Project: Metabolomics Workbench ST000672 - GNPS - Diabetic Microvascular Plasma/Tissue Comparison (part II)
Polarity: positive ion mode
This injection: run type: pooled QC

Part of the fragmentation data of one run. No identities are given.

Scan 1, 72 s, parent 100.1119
msms <- data.frame(mz = c(53.0427, 55.0574, 83.0876, 100.1150),
  intensity = c(4, 100, 78, 88))

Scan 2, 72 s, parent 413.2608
msms <- data.frame(mz = c(59.0664, 88.1089, 88.1168, 100.1128, 101.1102, 325.2859, 326.2327, 353.0234, 368.2318, 413.2605),
  intensity = c(3, 2, 3, 9, 1, 1, 7, 6, 1, 100))

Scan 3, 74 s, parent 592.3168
msms <- data.frame(mz = c(59.0625, 59.0680, 83.0917, 100.1157, 104.1111, 293.1852, 375.1283, 409.2570, 413.3345, 493.2035, 505.2372, 532.2789, 533.2485, 549.1900, 575.0946, 575.4344, 590.4365, 592.3165),
  intensity = c(2, 1, 1, 7, 2, 2, 2, 3, 2, 3, 2, 4, 4, 1, 22, 3, 4, 100))

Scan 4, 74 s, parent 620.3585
msms <- data.frame(mz = c(88.1137, 102.1346, 123.0739, 133.0866, 457.2119, 497.1986, 540.4437, 540.4638, 558.2769, 562.2440, 584.2112, 600.2357, 618.3672, 620.3595),
  intensity = c(13, 2, 2, 3, 3, 3, 7, 2, 4, 3, 3, 1, 6, 100))

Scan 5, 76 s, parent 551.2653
msms <- data.frame(mz = c(59.0642, 119.0841, 120.0894, 147.0591, 164.0171, 400.1762, 403.0164, 410.3227, 413.3282, 430.1537, 430.1781, 491.2214, 493.3007, 508.2282, 508.2466, 534.2604, 534.2919, 551.2684),
  intensity = c(8, 11, 8, 3, 2, 6, 4, 2, 13, 3, 8, 8, 2, 2, 10, 48, 6, 100))

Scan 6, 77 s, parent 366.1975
msms <- data.frame(mz = c(88.1133, 89.0663, 178.9643, 181.0543, 201.0455, 223.1033, 279.0937, 282.1757, 286.8991, 303.2740, 306.1548, 314.9275, 349.2740, 351.1837),
  intensity = c(65, 3, 3, 6, 26, 18, 100, 3, 3, 2, 5, 4, 23, 10))

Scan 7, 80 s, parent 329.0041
msms <- data.frame(mz = c(80.9720, 88.1205, 95.0835, 98.9844, 102.1286, 174.9920, 176.9914, 250.9922, 251.0103, 252.2193, 252.9949, 268.2619, 270.1503, 312.2071),
  intensity = c(3, 8, 3, 100, 9, 35, 13, 12, 5, 7, 37, 25, 11, 22))

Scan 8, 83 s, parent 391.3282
msms <- data.frame(mz = c(71.0878, 113.1322, 123.1164, 149.0224, 167.0342, 252.1947, 261.1504, 279.1588, 318.2422, 391.3322),
  intensity = c(3, 2, 3, 100, 11, 2, 2, 7, 14, 48))

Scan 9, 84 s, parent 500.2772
msms <- data.frame(mz = c(88.1131, 102.1273, 120.9643, 164.0086, 186.0757, 311.3141, 333.9948, 337.2745, 359.2405, 373.9758, 374.9752, 402.2409, 405.0007, 439.2245, 439.9469, 440.0180, 440.1224, 457.2305, 465.2473, 483.3535, 500.2762),
  intensity = c(2, 3, 1, 1, 1, 1, 1, 5, 2, 1, 2, 1, 1, 10, 1, 1, 3, 28, 1, 1, 100))

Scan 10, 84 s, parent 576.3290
msms <- data.frame(mz = c(88.1128, 89.0591, 133.0840, 177.1093, 277.2391, 283.1783, 285.2867, 317.3044, 329.3065, 391.3196, 435.2274, 444.9672, 455.1857, 479.1676, 479.1942, 479.3683, 479.3934, 479.4118, 481.1498, 487.2541, 496.4191, 503.1667, 514.2139, 516.2358, 516.2644, 518.3079, 533.2155, 540.2446, 559.3753, 576.3317),
  intensity = c(25, 1, 2, 1, 1, 1, 3, 2, 1, 1, 1, 1, 16, 1, 2, 1, 9, 2, 1, 1, 26, 1, 1, 10, 2, 1, 2, 2, 1, 100))

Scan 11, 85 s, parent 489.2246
msms <- data.frame(mz = c(100.1132, 105.0697, 119.0461, 131.0868, 249.1058, 306.8286, 369.0946, 369.1651, 409.3867, 429.3298, 472.3254, 472.3430, 489.2221),
  intensity = c(7, 51, 2, 4, 11, 12, 13, 32, 20, 7, 7, 7, 100))

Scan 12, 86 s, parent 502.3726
msms <- data.frame(mz = c(71.0874, 88.1128, 89.0611, 121.0659, 133.0846, 147.0816, 165.0890, 177.1105, 203.1751, 209.1193, 247.2035, 269.2265, 287.2364, 291.2315, 315.1744, 330.2780, 335.2537, 359.2074, 361.2725, 405.3598, 443.2622, 459.2461, 484.2789, 485.3445, 500.7792, 502.3696),
  intensity = c(1, 2, 3, 3, 4, 2, 4, 2, 1, 2, 4, 2, 1, 9, 1, 4, 2, 20, 26, 3, 4, 2, 11, 50, 1, 100))
